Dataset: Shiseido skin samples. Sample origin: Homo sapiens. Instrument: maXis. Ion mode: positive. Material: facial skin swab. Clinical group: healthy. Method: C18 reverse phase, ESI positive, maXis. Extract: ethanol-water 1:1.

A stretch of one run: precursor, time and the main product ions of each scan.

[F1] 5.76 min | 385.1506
mass	225.1490	241.1492	243.1602	260.1622	261.1724	269.1797	287.1874	305.2008	349.1329	351.1537	367.1451	367.2195	368.1504	377.1541
I(rel)	176	54	93	39	130	145	252	120	96	40	1000	48	165	45

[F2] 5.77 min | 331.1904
mass	91.0543	141.0017	195.0440	245.0893	253.2146	266.9522	289.2571	295.1734	304.1898	310.0432	313.1863	314.1913	329.2314	331.1938
I(rel)	62	80	58	87	1000	62	58	61	53	81	290	68	63	694

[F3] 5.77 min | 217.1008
mass	204.1176	205.1167	217.1038
I(rel)	102	181	1000

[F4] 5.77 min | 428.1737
mass	86.1040	151.0854	227.0477	261.1733	277.0125	351.1281	369.1510	385.1579	387.1436	405.1603	412.1746	423.1656	424.1926	428.1772
I(rel)	181	204	193	192	185	224	174	166	193	875	173	1000	184	870

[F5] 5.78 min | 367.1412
mass	241.1432	243.1599	243.1857	261.1803	262.1759	269.1750	287.1896	289.2273	305.1959	306.2004	323.2018	349.1364	365.1558	367.1451
I(rel)	141	120	77	121	111	184	541	151	414	94	97	139	83	1000

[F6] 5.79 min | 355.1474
mass	142.9377	177.0388	297.2043	303.0778	310.1206	321.0060	331.2027	335.1741	338.9046	338.9654	339.2383	339.3138	353.1750	355.1516
I(rel)	49	42	82	37	32	43	44	30	25	59	55	51	43	1000

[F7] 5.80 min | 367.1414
mass	156.9488	225.1524	241.1469	243.1644	259.1568	261.1679	262.1718	279.1828	287.1893	288.1917	305.1985	349.1357	365.4322	367.1444
I(rel)	44	52	117	104	132	150	51	47	207	80	93	89	41	1000

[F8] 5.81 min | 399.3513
mass	239.2344	296.2933	297.2964	298.2994	399.3562
I(rel)	10	1000	228	22	171

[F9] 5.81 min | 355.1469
mass	113.0743	220.1523	261.2258	296.2893	297.2068	304.1222	313.1909	332.1895	336.8570	348.0305	353.1686
I(rel)	586	517	1000	310	534	561	517	241	742	293	345

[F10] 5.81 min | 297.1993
mass	195.1151	197.1910	263.7938
I(rel)	1000	866	185

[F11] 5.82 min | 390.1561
mass	227.1237	259.1577	290.9057	311.2036	332.8774	333.8396	367.1461	368.1050	376.1551	377.6570	379.1480	385.1518	386.1534	388.1567
I(rel)	206	262	189	200	204	197	399	191	265	223	213	1000	247	260

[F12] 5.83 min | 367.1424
mass	223.1410	238.0526	239.1240	241.1469	259.1519	261.1719	270.1785	279.1813	287.1920	305.1970	321.1229	347.2197	349.1402	350.1367
I(rel)	248	221	205	365	410	700	230	259	1000	835	257	250	362	273

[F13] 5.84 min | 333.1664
mass	111.1138	215.1346	241.9436	253.1567	253.2154	253.2496	254.2138	258.8607	271.2241	274.0995	313.1780	314.1815	325.2402	331.1919
I(rel)	125	99	182	125	1000	176	352	178	111	107	93	108	113	295

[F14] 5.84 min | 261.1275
mass	105.9936	107.0792	183.1794	219.7858	243.2050	259.3130
I(rel)	158	421	1000	175	307	693

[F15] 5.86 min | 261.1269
mass	219.0172	221.9436	228.1577	243.1213	248.8599	250.8692	261.1292
I(rel)	63	100	125	41	38	46	1000

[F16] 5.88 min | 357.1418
mass	244.9015	260.0071	271.9227	272.8393	296.2965	305.8642	311.0475	320.2892	328.3670	341.2351	351.1428	354.2486	355.1402	355.2302
I(rel)	525	461	641	605	921	453	763	468	1000	619	691	576	777	518

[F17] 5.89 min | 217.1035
mass	157.0843	190.1273	217.1042
I(rel)	53	102	1000

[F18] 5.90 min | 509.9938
mass	135.0900	162.1219	194.9450	300.0019	301.9849	320.9113	376.9752	442.9490	451.4850	473.2718	498.4827	499.1532	500.4907	507.4912
I(rel)	403	288	315	339	315	353	309	346	285	288	410	376	309	1000

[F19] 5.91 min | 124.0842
mass	107.0596	124.0858
I(rel)	179	1000

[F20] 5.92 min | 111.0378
mass	78.0019	79.0166	88.0220	89.0127	97.0288	100.0429
I(rel)	581	620	1000	793	805	732

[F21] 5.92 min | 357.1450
mass	89.0610	266.9898	280.9112	286.1549	290.8854	296.2946	321.2696	326.8697	329.1902	331.0703	332.9091	339.2795	348.8684	357.1461
I(rel)	97	120	141	103	72	285	121	89	91	91	89	74	72	1000

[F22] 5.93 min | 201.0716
mass	201.0688	201.1150
I(rel)	1000	174

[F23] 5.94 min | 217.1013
mass	75.0427	138.9327	164.0789	174.9713	181.9915	189.0000	198.9576	200.0772	206.9552	209.0893	212.0554	217.1025
I(rel)	23	100	118	87	96	96	118	84	58	101	39	1000

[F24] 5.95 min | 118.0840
mass	100.0323	110.9940	118.0849
I(rel)	47	142	1000

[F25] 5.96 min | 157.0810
mass	84.9589	114.8720	138.9506	138.9901	142.9853	157.0824
I(rel)	231	58	243	86	222	1000

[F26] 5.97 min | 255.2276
mass	111.0767	121.1014	135.1158	137.1310	139.1090	149.1315	153.1238	157.1179	185.1504	199.1682	219.2085	237.2192	238.2203	239.1462
I(rel)	299	236	316	155	165	257	204	239	265	242	1000	880	219	161

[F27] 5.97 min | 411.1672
mass	225.1533	241.1492	243.1600	259.1560	261.1705	287.1866	313.2033	331.2151	332.2160	349.2261	393.1612	394.1622	395.1951	411.1716
I(rel)	68	99	156	164	76	227	81	543	92	272	306	162	73	1000

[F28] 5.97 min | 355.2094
mass	83.0861	89.0612	107.0704	108.0716	135.1086	171.0929	187.0306	261.2224	275.2613	295.2377	311.1840	329.1922	329.9584	331.2203
I(rel)	44	42	1000	90	30	40	162	78	85	36	35	38	41	32

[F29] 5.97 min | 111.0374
mass	90.5291	91.4615	97.5322	99.5326	100.1450	108.5352
I(rel)	585	94	114	53	65	1000

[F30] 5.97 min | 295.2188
mass	221.0840	253.1039	255.2289	260.2107	260.9112	288.0804	295.2221
I(rel)	158	123	159	89	135	41	1000

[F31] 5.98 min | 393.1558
mass	243.1650	261.1707	279.1833	287.1883	297.2408	305.1993	313.2126	314.9276	331.2182	333.2404	349.2227	377.2001	390.8906	393.1605
I(rel)	505	424	400	583	434	478	410	332	1000	281	386	478	396	536

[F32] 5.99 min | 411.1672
mass	223.1380	225.1537	241.1425	243.1599	261.1754	269.1782	287.1937	305.1971	313.2006	331.2160	349.2245	393.1580	394.1610	411.1703
I(rel)	56	55	138	149	175	71	153	108	105	480	90	312	64	1000

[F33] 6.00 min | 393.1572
mass	243.1637	261.1656	279.1850	281.1665	287.1859	288.1863	297.2440	298.2433	313.2075	331.2143	361.8755	373.9055	377.1887	393.1595
I(rel)	926	262	259	235	479	198	1000	462	415	452	249	180	262	637

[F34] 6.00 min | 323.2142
mass	131.1072	246.8332	269.9611	277.0944	280.1509	285.1588	315.6571	321.0439	321.2516	323.2166
I(rel)	100	81	95	231	122	79	27	122	85	1000

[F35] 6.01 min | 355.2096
mass	89.0602	107.0700	107.1055	108.0758	125.0788	187.0281	205.0400	265.2480	272.8918	275.2561	276.2604	308.9021	326.9275	339.2664
I(rel)	27	1000	29	57	29	123	31	37	43	103	39	36	28	27

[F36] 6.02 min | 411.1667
mass	223.1377	225.1512	241.1463	243.1614	259.1547	261.1718	287.1847	305.2010	313.2075	331.2164	332.2198	349.2220	393.1611	411.1704
I(rel)	57	71	86	187	59	144	93	69	72	352	79	141	328	1000

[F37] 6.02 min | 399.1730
mass	130.9986	161.1381	225.1521	261.1670	274.8955	283.1862	296.2898	301.2029	334.9716	357.7886	382.1622	397.1812	397.2892	399.1756
I(rel)	38	39	40	52	51	52	142	75	41	39	51	39	81	1000

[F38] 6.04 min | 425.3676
mass	212.0654	243.1556	260.2128	315.1757	322.3072	322.3641	323.3151	343.2677	373.9401	386.1972	402.1588	405.0564	412.1570	425.3706
I(rel)	36	37	40	35	1000	42	346	36	36	33	36	35	50	276

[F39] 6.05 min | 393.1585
mass	180.9903	242.1507	261.1726	289.1676	297.2385	328.8980	331.2134	332.2104	348.2246	349.2393	350.8711	363.1581	377.1997	384.0384
I(rel)	317	879	698	291	328	332	313	340	524	344	313	506	1000	302

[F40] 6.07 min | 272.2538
mass	95.0822	97.0651	123.1131	125.0953	171.1331	210.8835	237.0178	237.2223	255.2428	256.2411	270.3133	272.2564
I(rel)	97	91	84	105	146	130	43	121	311	115	326	1000

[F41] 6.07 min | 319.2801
mass	85.0984	89.0593	107.0661	133.0944	151.0951	210.1929	224.9295	242.9424	260.9067	275.2577	278.9290	283.1513	301.2307	317.2142
I(rel)	214	512	135	289	1000	42	212	60	265	106	214	170	302	181

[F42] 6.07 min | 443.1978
mass	152.0597	184.0836	195.0597	363.2472	371.1867	384.1772	419.1740	420.1879	430.1848	437.1862	438.1898	439.1877	441.1781	443.2039
I(rel)	25	34	34	24	27	33	207	44	31	122	50	35	35	1000

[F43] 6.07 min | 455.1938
mass	241.1434	243.1617	261.1735	287.1917	305.2010	331.2124	357.2364	375.2418	437.1840	437.2825	438.1858	439.1777	452.4297	455.1958
I(rel)	100	159	146	98	83	104	62	246	1000	64	195	81	57	394

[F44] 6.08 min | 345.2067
mass	105.0364	127.0151	164.0805	171.0060	230.9267	236.9932	267.2196	300.8643	316.8957	327.1630	327.2000	328.1903	341.8930	345.2064
I(rel)	405	211	201	213	166	352	343	206	161	169	590	392	226	1000

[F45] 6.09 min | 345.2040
mass	91.0523	159.0111	185.0226	267.2337	283.2617	297.1788	308.9012	327.1952	327.2728	328.1964	337.7006	343.1822	343.2291	345.2087
I(rel)	138	80	88	82	79	91	75	375	91	120	67	88	74	1000

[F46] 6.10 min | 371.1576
mass	106.0486	142.9407	154.9287	156.9354	245.9315	254.8740	276.8519	285.1024	346.2072	369.1718	369.3004	369.3859	371.1600
I(rel)	68	41	102	24	97	70	80	62	60	121	56	66	1000

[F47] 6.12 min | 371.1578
mass	154.9320	172.9449	208.9576	268.2912	270.2790	287.1915	311.2157	333.1450	334.8503	351.1613	352.2500	354.1542	369.1629	371.1611
I(rel)	61	84	117	76	58	82	67	82	54	111	78	51	252	1000

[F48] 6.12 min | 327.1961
mass	112.1104	161.0771	282.0755	294.0815	295.1231	308.2791	311.0865	325.0602	325.1771	325.2992	327.1999
I(rel)	898	765	765	969	725	653	347	1000	541	816	704

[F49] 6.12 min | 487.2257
mass	142.9380	228.2057	303.1168	336.7116	359.1821	363.2464	407.2754	425.2172	467.1343	467.9990	468.1546	470.4359	485.2020	487.2297
I(rel)	20	30	21	27	29	42	30	24	28	24	24	25	37	1000

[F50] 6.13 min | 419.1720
mass	152.0562	222.9691	277.0026	320.2862	341.2642	342.2678	358.9031	365.1484	366.1577	374.1537	383.1562	401.1594	411.3461	419.1745
I(rel)	52	116	86	60	1000	87	54	209	55	49	285	119	46	934

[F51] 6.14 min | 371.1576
mass	136.9160	141.0638	172.9402	172.9566	190.9520	208.9644	221.9213	290.8513	318.1075	333.1396	347.2066	351.1572	369.1636	371.1577
I(rel)	70	73	89	85	526	206	81	64	73	57	71	128	255	1000

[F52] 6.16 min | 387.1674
mass	136.9203	154.9283	172.9423	190.9489	208.9637	289.2195	291.2105	304.9785	328.9292	351.1532	369.1631	370.1623	371.1571	387.1713
I(rel)	161	111	176	305	82	114	91	87	91	294	964	253	124	1000

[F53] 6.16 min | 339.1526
mass	142.9421	185.0298	207.1344	253.1892	270.9183	277.0027	321.3077	336.1054	337.1109	339.1564
I(rel)	170	80	45	76	59	53	45	100	30	1000

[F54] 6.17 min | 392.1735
mass	154.9319	172.9405	194.9436	240.9883	243.1896	275.1909	351.1462	367.9453	369.1568	370.1566	372.1848	373.1814	387.1720	390.1808
I(rel)	292	214	157	149	149	175	167	173	1000	194	230	151	758	151

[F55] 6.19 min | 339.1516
mass	95.0826	142.9367	159.1133	232.9386	285.8351	290.9029	337.0975	337.1974	339.1564
I(rel)	73	47	63	82	63	15	50	65	1000

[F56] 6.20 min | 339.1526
mass	142.9403	175.1311	238.1393	238.9602	256.1888	261.9347	281.1715	295.1838	299.1200	313.9552	316.8998	337.0693	337.1069	337.2487
I(rel)	1000	314	276	394	235	379	398	242	469	386	364	212	186	557

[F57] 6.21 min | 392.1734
mass	113.1314	128.1526	172.9443	184.1272	197.2256	205.0541	228.9061	254.1853	283.7028	359.9278	369.1646	370.1616	385.9311	387.1727
I(rel)	281	322	350	303	331	241	231	234	356	347	1000	403	234	384

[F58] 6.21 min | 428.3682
mass	95.0918	113.9623	309.2793	309.3235	310.2775	317.8879	325.2761	328.0863	355.1693	369.1465	393.6923	405.1438	405.1830	428.3729
I(rel)	102	76	774	76	159	83	76	69	77	72	81	75	101	1000

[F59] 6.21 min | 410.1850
mass	85.1019	131.9771	154.9312	172.9426	218.0958	240.9823	269.9192	311.2675	352.1566	369.1576	387.1713	392.1807	395.9166	405.1830
I(rel)	204	195	295	206	270	184	210	208	189	383	1000	283	208	193

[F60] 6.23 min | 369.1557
mass	174.9899	190.9504	191.0714	208.9657	215.9293	233.0722	281.9307	289.1762	320.2543	321.8458	350.3053	354.3420	360.1680	369.1609
I(rel)	102	458	99	68	88	65	88	79	73	74	70	94	102	1000

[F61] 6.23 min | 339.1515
mass	83.0802	142.9377	165.1219	301.0552	304.8886	323.2406	337.1103	337.2000
I(rel)	595	532	468	778	436	476	444	1000

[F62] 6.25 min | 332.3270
mass	91.0537	121.0994	240.2667	241.2692	330.3112	332.3291
I(rel)	42	6	105	40	5	1000

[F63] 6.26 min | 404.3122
mass	133.0839	158.1155	227.1962	239.1452	240.1085	241.9479	248.2090	351.1478	367.1736	369.1522	385.1730	387.1733	402.2878	404.3090
I(rel)	462	292	386	375	542	428	326	477	337	651	375	1000	352	909

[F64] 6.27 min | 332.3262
mass	91.0539	92.0574	240.2664	241.2735	242.2722	294.8932	332.3297
I(rel)	22	6	106	14	5	6	1000

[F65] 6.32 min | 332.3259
mass	91.0533	190.9565	240.2672	241.2669	278.1544	332.3305
I(rel)	34	6	120	7	6	1000

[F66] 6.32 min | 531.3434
mass	103.0727	133.0857	227.1748	250.9207	257.2422	277.1118	283.1689	305.8366	374.3465	451.3615	452.3716	514.6056	519.0072	531.3482
I(rel)	23	26	27	20	22	18	36	17	16	78	20	18	20	1000

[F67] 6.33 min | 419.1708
mass	227.2003	243.0043	255.9737	259.9936	285.3159	290.9064	306.0581	314.8862	326.8117	365.1492	383.1642	390.8189	401.1703	419.1756
I(rel)	374	65	70	65	78	83	66	135	92	133	112	82	479	1000

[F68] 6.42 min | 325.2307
mass	119.0893	149.1334	167.1383	183.0789	251.0721	266.9408	277.0533	290.9016	295.1031	323.2458	325.2341
I(rel)	88	80	74	107	33	15	31	24	70	68	1000

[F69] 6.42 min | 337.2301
mass	190.9696	195.9854	279.8968	301.3586	315.9053	321.0432	335.0684	335.2186	335.2502	335.3076	337.2334
I(rel)	63	50	93	26	24	49	73	62	42	87	1000

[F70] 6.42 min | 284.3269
mass	97.1002	121.1019	155.1869	165.1521	180.0336	185.1534	211.2121	216.1649	242.2798	247.2416	261.1631	263.0886	272.0639	284.3306
I(rel)	32	53	40	37	64	40	30	33	32	32	49	38	40	1000

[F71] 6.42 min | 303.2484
mass	109.1055	113.1295	137.1299	161.0622	179.0574	193.2016	193.9589	194.9187	211.2005	212.2008	280.9138	285.2424	286.2407	293.2012
I(rel)	151	158	141	135	123	99	103	171	179	113	137	1000	234	154

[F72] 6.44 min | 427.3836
mass	99.1151	195.1275	210.9550	324.3254	325.3285	329.8839	366.8723	380.2404	395.9606	407.1783	408.1838	425.1801	425.2903	427.3871
I(rel)	15	19	28	1000	208	15	16	34	16	23	14	53	51	236

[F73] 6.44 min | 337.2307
mass	117.0926	211.0957	277.0955	283.1479	309.0974	325.8898	337.2333
I(rel)	93	82	69	64	31	155	1000

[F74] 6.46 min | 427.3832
mass	208.1777	213.8822	273.2079	324.3261	325.3298	326.3274	373.1344	380.2483	392.3096	399.8584	408.1920	408.3706	425.1830	425.2891
I(rel)	18	15	16	1000	199	43	16	20	19	15	16	18	17	18

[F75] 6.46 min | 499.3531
mass	89.0570	111.1075	224.1219	254.1409	257.2487	258.0931	283.1629	331.1747	438.3731	450.9128	476.2728	497.3380	497.7505	499.3575
I(rel)	37	49	47	44	33	48	33	37	35	35	35	142	62	1000

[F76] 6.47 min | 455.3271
mass	113.1241	330.0136	368.3826	379.1617	384.8602	397.1658	400.1538	416.1770	433.1949	434.2131	437.5219	438.1880	453.2042	453.7420
I(rel)	358	354	361	577	376	343	434	398	1000	358	383	434	474	325

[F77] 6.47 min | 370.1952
mass	107.0789	149.0223	150.0242	150.0528	165.0655	167.0369	211.2074	233.1150	235.0661	252.1090	268.0955	348.1087	368.2829	368.3811
I(rel)	24	1000	83	23	26	74	26	147	25	26	138	25	38	40

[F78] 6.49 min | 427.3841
mass	207.0769	221.1090	242.2875	248.9383	324.3206	325.3273	354.1230	380.2379	385.1812	392.0987	406.1701	415.1806	418.9939	424.1928
I(rel)	170	210	166	114	1000	180	176	172	178	125	145	280	141	208

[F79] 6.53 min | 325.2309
mass	86.0908	100.9702	188.0007	230.8659	272.8791	277.1005	283.1693	301.1642	302.1671	306.2604	308.9126	312.8969	323.2303	325.2323
I(rel)	17	15	19	14	18	22	30	44	15	18	20	41	31	1000

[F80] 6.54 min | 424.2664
mass	90.9770	133.0848	155.1011	177.1167	199.0939	213.2301	222.1359	239.1477	324.3275	329.1826	371.1624	415.1476	421.7657	424.2678
I(rel)	83	132	86	96	81	75	81	196	101	75	83	79	134	1000

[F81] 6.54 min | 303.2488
mass	129.0707	137.1290	211.2047	214.2178	248.9491	256.1309	280.8969	285.2465	287.2466
I(rel)	91	341	503	101	429	193	338	1000	105

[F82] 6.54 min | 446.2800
mass	107.0564	162.1296	210.1103	253.2157	277.0892	337.4038	345.0320	369.2437	407.1676	428.8430	435.8191	436.9911	438.2330	443.2817
I(rel)	239	236	302	1000	284	275	230	243	230	257	335	293	311	575

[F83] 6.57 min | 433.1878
mass	175.0578	222.9732	258.9944	277.0060	277.0919	362.0444	379.1611	380.1636	397.1709	410.2349	415.1764	416.1761	417.2219	433.1924
I(rel)	69	88	105	146	70	88	191	105	221	101	341	91	112	1000

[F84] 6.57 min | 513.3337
mass	89.0575	161.1213	166.0907	177.1108	233.0630	295.2545	347.3365	365.1403	385.1760	428.8307	434.2265	480.5362	507.0017	513.3357
I(rel)	72	89	96	130	116	65	67	64	89	86	71	107	72	1000

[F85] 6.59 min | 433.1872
mass	222.9693	240.9846	271.2297	331.1890	337.0526	379.1618	379.6929	397.1680	398.1708	407.6724	415.1845	415.6795	417.1919	430.9958
I(rel)	135	125	173	228	139	446	162	591	206	193	1000	165	158	213

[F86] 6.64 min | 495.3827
mass	89.0594	133.0852	177.1160	178.1097	213.2186	241.2224	255.2332	257.2469	258.2472	301.2710	327.1960	328.2020	493.3046	495.3883
I(rel)	172	424	123	72	217	67	119	121	67	352	396	153	107	1000

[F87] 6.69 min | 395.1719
mass	123.1141	161.0274	197.0449	267.1536	269.1800	271.1902	272.2077	297.2116	305.2169	313.2041	315.2163	323.1975	332.2104	338.3723
I(rel)	245	273	211	228	604	393	234	393	379	265	1000	288	299	228

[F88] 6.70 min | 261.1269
mass	203.1086	261.1305
I(rel)	34	1000

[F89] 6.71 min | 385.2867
mass	145.0989	153.1696	266.1508	293.2862	324.2232	327.9831	340.0464	344.2243	368.8982	378.8690	383.1910	383.2681	383.3083
I(rel)	111	379	338	303	434	576	460	540	263	384	1000	465	328

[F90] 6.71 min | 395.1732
mass	156.1001	230.1335	265.1671	269.9122	271.1935	289.1989	302.1982	313.1926	314.8454	315.2135	316.2238	338.2013	379.1629	395.1719
I(rel)	198	245	185	294	318	195	172	169	281	380	438	182	214	1000

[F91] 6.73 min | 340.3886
mass	161.0170	194.0128	254.0813	272.8521	275.1338	283.0877	303.2023	310.9116	312.3748	329.2045	338.3963	340.3924
I(rel)	33	38	59	38	47	25	23	42	42	27	6	1000
